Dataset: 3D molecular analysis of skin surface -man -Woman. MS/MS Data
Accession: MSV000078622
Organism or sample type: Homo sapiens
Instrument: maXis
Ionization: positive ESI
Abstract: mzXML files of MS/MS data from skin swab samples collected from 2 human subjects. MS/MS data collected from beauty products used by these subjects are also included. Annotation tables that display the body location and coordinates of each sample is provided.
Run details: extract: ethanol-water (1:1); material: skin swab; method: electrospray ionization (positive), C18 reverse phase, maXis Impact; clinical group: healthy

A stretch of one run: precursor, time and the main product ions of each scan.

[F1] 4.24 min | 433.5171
tall (over 25%): 111.0078	128.0809	130.0497	139.0744	155.0661	165.0841	191.1513	218.1049	227.0085	227.1254	233.0675	243.1315	244.1331	267.0732	306.1725	396.2368	415.2349	422.4007

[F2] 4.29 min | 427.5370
tall (over 25%): 131.0589	144.0759	184.8608	187.0991	209.0713	210.0822	221.0823	233.0764	287.0349	295.1910	357.0554	359.0468	369.0682	373.1807	409.2239	425.1731	425.2232	425.2527

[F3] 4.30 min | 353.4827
medium (5 to 25%): 75.9021	199.8547	319.2130
tall (over 25%): 132.0081	195.0659	213.8564	265.1678	325.0045	348.9367	351.1514	351.2074

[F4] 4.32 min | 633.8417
tall (over 25%): 167.0763	279.8408	287.1499	381.1170	381.9448	390.7630	401.9123	402.1836	500.6714	519.5250	529.6592	544.3289	551.2811	572.0167	611.3658	630.3916	631.3961	631.8461

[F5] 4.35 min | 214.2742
tall (over 25%): 94.0967	95.0738	119.0899	125.9622	152.0201	185.1559

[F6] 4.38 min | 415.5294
tall (over 25%): 125.1063	171.0990	175.1485	191.0771	191.1156	221.1388	227.1254	235.1985	241.8908	259.8912	312.0946	340.9374	355.0660	362.2322	379.2085	383.7043	390.9950	395.2434

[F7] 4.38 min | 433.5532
medium (5 to 25%): 83.9331	84.9110	128.0834	128.1442	144.0522	206.7708	221.0293	224.1549	246.1447	328.2409	363.0847	374.9472	416.2371	431.2205
tall (over 25%): 227.1259	245.1352	397.2193	415.2283

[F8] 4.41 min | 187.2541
tall (over 25%): 99.9217	100.9585	106.9725	125.0418	125.9846	127.0953	128.9902	138.0160	141.0924	145.1050	161.9702	163.1116	165.1123	167.1458	169.1167	172.1442	178.9048	179.9628

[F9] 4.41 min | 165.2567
medium (5 to 25%): 125.9802	147.0381
tall (over 25%): 96.0826	111.1157	121.0936	121.9994	123.0543	138.1270	140.1393	163.0913

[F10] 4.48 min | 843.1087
tall (over 25%): 146.0987	243.1581	419.2503	475.0156	507.3222	536.1259	667.7082	669.0918	716.6837	751.2199	755.4574	757.4492	829.7073	829.9766	830.7793	837.4963	840.7756	840.8160

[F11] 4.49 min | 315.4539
medium (5 to 25%): 227.2575
tall (over 25%): 149.0934	155.0350	209.1234	229.8411	253.1458	271.0810	273.1091	282.9513	291.1080	295.1991

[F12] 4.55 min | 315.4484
medium (5 to 25%): 126.0496	149.0110
tall (over 25%): 110.0543	114.0916	115.0862	131.0115	189.1080	235.1624	276.0502	277.1786	295.2254	313.1753	313.2069
